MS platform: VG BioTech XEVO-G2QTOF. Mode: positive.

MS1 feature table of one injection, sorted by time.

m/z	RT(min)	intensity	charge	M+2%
90.504	9.28	5.6e2	-	-
184.985	9.29	7.6e2	-	-
90.508	9.41	5.5e2	-	-
184.985	9.41	8.5e2	-	-
184.990	9.42	5.8e2	-	-
111.521	9.44	6.6e2	-	-
139.988	9.48	6.6e2	-	-
184.983	9.48	6.5e2	1	-
184.984	9.52	6.7e2	-	-
111.522	9.55	7.2e2	-	-
184.986	9.55	8.9e2	-	-
90.506	9.59	6.9e2	-	-
111.521	9.59	6.7e2	-	-
184.986	9.59	7.3e2	-	-
139.988	9.64	7.1e2	-	-
184.985	9.68	1.0e3	-	-
111.519	9.73	5.7e2	-	-
139.987	9.75	6.0e2	-	-
90.509	9.76	5.6e2	-	-
90.503	9.79	5.6e2	-	-
184.985	9.81	8.3e2	-	-
90.506	9.81	6.9e2	-	-
90.503	9.82	5.6e2	-	-
90.507	9.83	5.8e2	-	-
90.506	9.93	6.9e2	-	-
111.521	9.96	7.2e2	-	-
184.985	10.01	1.0e3	-	-
673.222	10.03	5.9e2	-	-
658.222	10.04	6.1e2	-	-
673.213	10.04	6.5e2	-	-
657.222	10.04	7.5e2	-	-
149.023	10.10	1.6e3	-	-
184.989	10.23	6.0e2	-	-
283.263	10.23	7.1e2	-	-
283.266	10.29	7.3e2	-	-
283.262	10.31	8.4e2	-	-
111.520	10.32	7.5e2	-	-
184.985	10.33	9.2e2	-	-
283.263	10.35	8.2e2	1	-
90.506	10.44	6.7e2	-	-
139.987	10.46	6.6e2	-	-
283.258	10.48	5.7e2	-	-
283.263	10.48	8.1e2	-	-
90.507	10.50	9.0e2	-	-
139.989	10.52	6.7e2	-	-
139.987	10.56	7.4e2	-	-
184.985	10.58	9.3e2	-	-
283.264	10.58	9.0e2	-	-
283.267	10.60	6.2e2	-	-
184.990	10.61	6.6e2	-	-
283.262	10.62	7.9e2	-	-
184.983	10.65	8.2e2	-	-
283.261	10.66	6.0e2	-	-
184.985	10.71	1.0e3	-	-
90.505	10.72	8.8e2	-	-
111.521	10.73	7.2e2	-	-
139.987	10.74	8.3e2	-	-
184.985	10.74	1.1e3	1	39
609.249	10.81	1.0e3	-	-
609.269	10.82	1.0e3	1	-
267.267	10.82	1.2e3	-	-
609.256	10.83	7.5e2	-	-
281.252	10.85	8.5e2	-	-
263.237	10.86	1.1e3	-	-
281.269	10.87	5.6e2	-	-
608.266	10.89	1.0e3	-	-
623.286	10.90	9.2e2	-	-
255.230	10.91	7.2e2	-	-
142.124	10.93	1.1e3	-	-
622.278	10.93	8.3e2	-	-
459.308	10.93	6.2e2	-	-
284.266	10.93	8.9e2	-	-
297.238	10.93	6.2e2	-	-
149.930	10.93	1.5e3	-	-
609.278	10.93	6.5e2	-	-
620.261	10.93	5.9e2	-	-
279.231	10.93	8.5e2	-	-
297.242	10.93	8.2e2	-	-
181.122	10.94	7.8e2	1	-
599.409	10.94	7.0e2	-	-
622.266	10.94	5.6e2	-	-
249.258	10.94	8.0e2	-	-
617.419	10.94	6.2e2	-	-
110.020	10.95	7.2e2	-	-
459.315	10.95	5.6e2	-	-
620.264	10.96	8.3e2	-	-
284.268	10.96	1.2e3	-	-
128.108	10.97	6.1e2	-	-
149.023	10.97	9.3e2	-	-
459.312	10.97	5.7e2	1	-
224.165	10.98	1.9e3	-	-
377.327	10.98	9.3e2	-	-
284.263	10.98	9.1e2	-	-
128.105	10.99	5.7e2	-	-
377.329	10.99	7.1e2	-	-
637.306	11.00	9.2e2	-	-
637.258	11.00	1.3e3	-	-
637.289	11.00	1.0e3	-	-
279.231	11.01	6.5e2	-	-
636.256	11.01	1.2e3	-	-
284.265	11.02	8.7e2	1	-
356.353	11.02	7.8e2	1	-
255.232	11.04	6.2e2	-	-
171.149	11.05	8.4e2	-	-
611.274	11.05	6.2e2	-	-
608.264	11.06	1.5e3	-	-
285.221	11.06	6.4e2	-	-
257.267	11.08	1.2e3	-	-
1240.522	11.09	1.1e3	-	-
653.262	11.10	1.6e3	-	-
1280.497	11.10	6.7e2	-	-
270.284	11.10	9.0e2	-	-
637.264	11.10	1.0e3	1	-
637.275	11.10	8.0e2	1	-
669.261	11.11	1.6e3	1	19
270.278	11.11	7.6e2	-	-
1240.535	11.11	9.9e2	-	-
1280.498	11.12	8.2e2	1	-
171.146	11.12	6.6e2	-	-
265.253	11.12	1.1e3	-	-
1240.560	11.12	6.1e2	-	-
85.076	11.12	1.6e3	-	-
104.106	11.12	6.0e2	-	-
1279.499	11.13	7.9e2	-	-
267.270	11.13	7.8e2	-	-
611.273	11.13	7.0e2	-	-
653.304	11.13	5.8e2	-	-
624.273	11.13	8.6e2	-	-
1243.509	11.13	6.1e2	-	-
653.293	11.13	6.7e2	-	-
240.159	11.13	6.4e2	-	-
144.982	11.14	1.5e3	-	-
660.230	11.14	8.9e2	-	-
1241.498	11.14	1.1e3	-	-
624.286	11.15	1.5e3	-	-
283.271	11.16	9.9e2	-	-
1213.537	11.16	1.1e3	1	-
1187.577	11.17	5.7e2	1	-
624.260	11.17	1.1e3	-	-
607.263	11.17	7.1e2	-	-
608.244	11.17	5.8e2	-	-
1188.541	11.17	7.4e2	-	-
632.234	11.18	1.1e3	-	-
594.213	11.18	1.0e3	-	-
640.260	11.18	5.8e2	-	-
594.222	11.18	6.8e2	-	-
608.265	11.18	1.6e3	-	-
623.267	11.18	1.0e3	-	-
639.269	11.18	8.9e2	-	-
1223.495	11.18	7.8e2	-	-
146.980	11.19	7.5e2	-	-
607.256	11.19	6.7e2	-	-
104.107	11.19	6.3e2	-	-
657.256	11.19	1.8e3	-	-
609.284	11.19	1.0e3	-	-
1224.509	11.19	6.2e2	1	13
653.261	11.19	5.8e2	-	-
624.251	11.19	9.0e2	-	-
608.273	11.19	7.8e2	-	-
623.245	11.20	6.9e2	-	-
607.263	11.20	7.2e2	-	-
631.218	11.20	1.2e3	-	-
641.247	11.20	1.0e3	-	-
625.278	11.21	6.6e2	-	-
153.139	11.21	5.6e2	-	-
593.221	11.21	5.9e2	-	-
637.271	11.23	1.1e3	-	-
622.274	11.23	6.0e2	-	-
639.284	11.24	6.6e2	-	-
240.159	11.24	6.4e2	-	-
181.121	11.24	7.6e2	1	-
631.229	11.24	9.2e2	-	-
621.286	11.25	8.7e2	-	-
171.154	11.26	5.6e2	-	-
631.238	11.26	6.9e2	-	-
171.149	11.28	7.2e2	-	-
525.225	11.28	6.0e2	1	-
384.348	11.29	1.5e3	-	-
130.158	11.29	5.8e2	-	-
594.268	11.29	1.2e3	-	-
422.303	11.30	1.5e3	-	-
128.107	11.30	1.6e3	-	-
621.263	11.30	7.0e2	-	-
599.404	11.31	6.0e2	-	-
622.285	11.32	5.8e2	-	-
104.107	11.32	9.8e2	-	-
622.278	11.32	9.4e2	-	-
525.228	11.32	7.7e2	-	-
124.086	11.33	8.2e2	-	-
621.276	11.34	8.4e2	-	-
240.161	11.34	7.3e2	-	-
525.225	11.34	1.2e3	1	-
225.167	11.35	5.8e2	-	-
621.267	11.36	7.6e2	-	-
338.342	11.36	1.7e3	-	-
153.138	11.38	5.6e2	-	-
647.255	11.38	1.4e3	-	-
1252.547	11.39	1.6e3	-	-
640.276	11.39	8.0e2	-	-
1216.552	11.39	8.1e2	1	-
624.291	11.39	6.6e2	-	-
640.293	11.39	9.5e2	-	-
657.291	11.39	6.0e2	-	-
638.276	11.40	1.2e3	-	-
608.236	11.40	9.7e2	-	-
651.300	11.40	1.6e3	-	-
274.147	11.40	8.6e2	2	-
608.207	11.40	6.5e2	-	-
144.986	11.40	6.3e2	-	-
671.271	11.40	8.5e2	-	-
1216.583	11.40	1.8e3	1	-
1253.538	11.40	1.4e3	-	-
621.271	11.40	7.1e2	-	-
1212.573	11.41	9.5e2	-	-
652.280	11.41	1.3e3	-	-
274.137	11.41	1.5e3	-	-
673.279	11.41	6.3e2	-	-
1252.556	11.41	1.7e3	-	-
1212.552	11.41	6.5e2	-	-
638.271	11.41	8.9e2	-	-
274.640	11.41	6.5e2	-	-
622.260	11.42	8.9e2	-	-
1252.512	11.42	1.2e3	-	-
656.270	11.42	1.1e3	-	-
622.291	11.42	1.0e3	-	-
1253.558	11.42	8.7e2	-	-
673.282	11.42	5.8e2	1	-
610.307	11.45	7.8e2	-	-
104.107	11.46	8.5e2	-	-
311.315	11.47	9.9e2	-	-
245.113	11.47	7.0e2	-	-
284.295	11.48	1.3e3	1	-
430.245	11.49	7.7e2	-	-
338.339	11.49	5.6e2	-	-
171.149	11.49	6.1e2	-	-
525.224	11.49	7.2e2	-	-
646.248	11.49	6.2e2	-	-
897.594	11.49	7.0e2	-	-
167.034	11.50	7.5e2	-	-
153.139	11.50	6.3e2	-	-
149.023	11.50	1.7e3	-	-
245.116	11.50	8.2e2	-	-
645.257	11.51	7.7e2	-	-
897.585	11.51	6.6e2	1	-
606.270	11.51	5.7e2	-	-
392.293	11.51	6.6e2	-	-
809.538	11.52	7.1e2	-	-
853.563	11.52	8.3e2	-	-
606.289	11.52	6.9e2	-	-
809.552	11.53	7.7e2	-	-
171.151	11.53	7.1e2	-	-
392.285	11.53	6.0e2	-	-
338.348	11.53	5.9e2	-	-
765.512	11.54	1.4e3	-	-
281.295	11.54	1.4e3	1	-
525.236	11.54	5.9e2	-	-
677.463	11.54	1.1e3	-	-
338.343	11.54	6.2e2	-	-
853.577	11.55	9.0e2	-	-
721.478	11.55	1.1e3	1	22
525.220	11.55	6.2e2	-	-
721.498	11.56	1.2e3	1	-
765.522	11.56	1.2e3	-	-
853.566	11.56	7.9e2	-	-
612.507	11.57	6.7e2	-	-
678.462	11.57	5.7e2	-	-
634.443	11.58	5.6e2	-	-
721.486	11.58	1.5e3	1	-
809.537	11.58	1.1e3	-	-
501.348	11.58	5.9e2	-	-
677.461	11.58	1.7e3	-	-
766.508	11.58	6.6e2	-	-
545.394	11.58	6.2e2	-	-
765.514	11.58	1.3e3	-	-
633.436	11.59	1.5e3	-	-
501.357	11.59	1.0e3	-	-
721.490	11.59	1.6e3	-	-
153.138	11.59	6.9e2	-	-
545.384	11.59	1.0e3	-	-
608.296	11.60	8.0e2	-	-
501.351	11.60	1.2e3	-	-
853.574	11.60	6.9e2	-	-
413.308	11.60	6.5e2	-	-
501.358	11.61	1.1e3	1	-
589.408	11.61	1.7e3	1	8
721.485	11.61	1.2e3	-	-
525.225	11.61	6.8e2	1	-
413.302	11.62	7.1e2	-	-
457.333	11.62	7.8e2	-	-
677.470	11.63	7.4e2	-	-
413.307	11.63	6.4e2	-	-
245.115	11.63	7.1e2	-	-
545.384	11.64	9.9e2	-	-
765.525	11.64	6.7e2	-	-
853.567	11.65	6.0e2	-	-
589.411	11.65	5.7e2	-	-
677.457	11.66	7.0e2	-	-
607.272	11.68	5.6e2	-	-
245.120	11.69	7.2e2	-	-
124.086	11.69	7.2e2	-	-
245.115	11.71	7.1e2	-	-
419.315	11.71	7.5e2	1	-
607.304	11.71	6.0e2	1	-
457.276	11.72	7.7e2	1	-
349.179	11.73	5.6e2	-	-
224.164	11.73	1.5e3	1	-
607.285	11.73	7.4e2	-	-
171.148	11.73	6.2e2	-	-
419.311	11.74	6.3e2	-	-
525.227	11.75	7.0e2	-	-
245.117	11.75	6.6e2	-	-
245.114	11.76	8.3e2	-	-
130.158	11.77	5.7e2	-	-
224.165	11.78	1.2e3	-	-
245.116	11.78	8.5e2	1	-
349.176	11.78	6.1e2	1	-
289.141	11.78	6.2e2	-	-
153.138	11.79	7.0e2	-	-
637.408	11.79	6.3e2	-	-
349.182	11.81	5.7e2	-	-
525.233	11.81	6.4e2	-	-
289.142	11.81	5.9e2	-	-
224.165	11.83	1.2e3	-	-
637.414	11.83	5.6e2	-	-
813.490	11.83	1.4e3	-	-
245.113	11.84	9.4e2	1	-
813.478	11.84	1.1e3	-	-
813.492	11.86	1.4e3	1	21
245.116	11.86	8.1e2	-	-
813.482	11.87	8.8e2	1	-
144.982	11.87	1.0e3	-	-
335.197	11.88	7.4e2	-	-
124.086	11.88	6.8e2	-	-
224.167	11.89	1.0e3	-	-
321.319	11.89	7.1e2	1	-
321.314	11.89	1.4e3	1	-
153.142	11.89	5.9e2	-	-
153.139	11.90	5.9e2	-	-
228.196	11.90	1.2e3	1	-
289.145	11.90	5.6e2	-	-
340.347	11.91	1.4e3	-	-
349.175	11.92	6.1e2	-	-
837.567	11.94	6.8e2	-	-
224.165	11.96	1.3e3	-	-
925.626	11.97	5.6e2	1	-
351.192	11.98	5.6e2	-	-
171.148	11.99	6.7e2	-	-
705.503	11.99	6.0e2	-	-
749.519	12.00	7.8e2	1	-
837.571	12.00	8.4e2	-	-
144.982	12.01	9.2e2	-	-
705.494	12.01	6.4e2	-	-
617.434	12.01	5.7e2	-	-
335.202	12.03	6.7e2	-	-
705.486	12.03	6.5e2	-	-
661.478	12.04	5.9e2	-	-
338.347	12.05	6.2e2	1	-
661.474	12.06	6.4e2	-	-
338.342	12.06	6.7e2	-	-
224.165	12.08	1.0e3	1	-
144.982	12.09	9.0e2	-	-
144.979	12.09	7.6e2	-	-
466.331	12.10	5.7e2	-	-
427.373	12.10	7.8e2	-	-
349.175	12.10	5.7e2	-	-
224.161	12.11	8.6e2	-	-
224.165	12.11	1.1e3	-	-
427.378	12.12	1.2e3	-	-
335.198	12.12	6.0e2	-	-
466.339	12.12	8.6e2	-	-
124.087	12.12	7.5e2	-	-
335.198	12.14	7.6e2	1	-
234.967	12.14	5.9e2	-	-
171.149	12.15	6.5e2	1	-
465.334	12.17	1.9e3	-	-
146.979	12.19	6.0e2	-	-
124.088	12.23	6.6e2	-	-
234.963	12.23	6.0e2	-	-
234.967	12.23	6.3e2	-	-
245.117	12.24	6.9e2	-	-
289.142	12.26	6.0e2	-	-
525.227	12.28	5.7e2	-	-
289.139	12.29	6.4e2	-	-
171.149	12.30	5.9e2	-	-
224.168	12.33	1.2e3	-	-
245.115	12.33	9.4e2	-	-
104.107	12.34	6.4e2	-	-
224.167	12.35	1.2e3	1	-
236.962	12.35	5.6e2	-	-
124.087	12.35	6.6e2	-	-
236.964	12.37	6.2e2	-	-
335.204	12.38	5.8e2	-	-
224.165	12.38	1.1e3	-	-
245.116	12.42	7.2e2	-	-
224.162	12.43	1.1e3	-	-
366.374	12.43	5.7e2	-	-
335.195	12.43	5.7e2	-	-
245.114	12.43	7.5e2	-	-
234.961	12.44	6.3e2	-	-
557.096	12.44	1.4e3	-	-
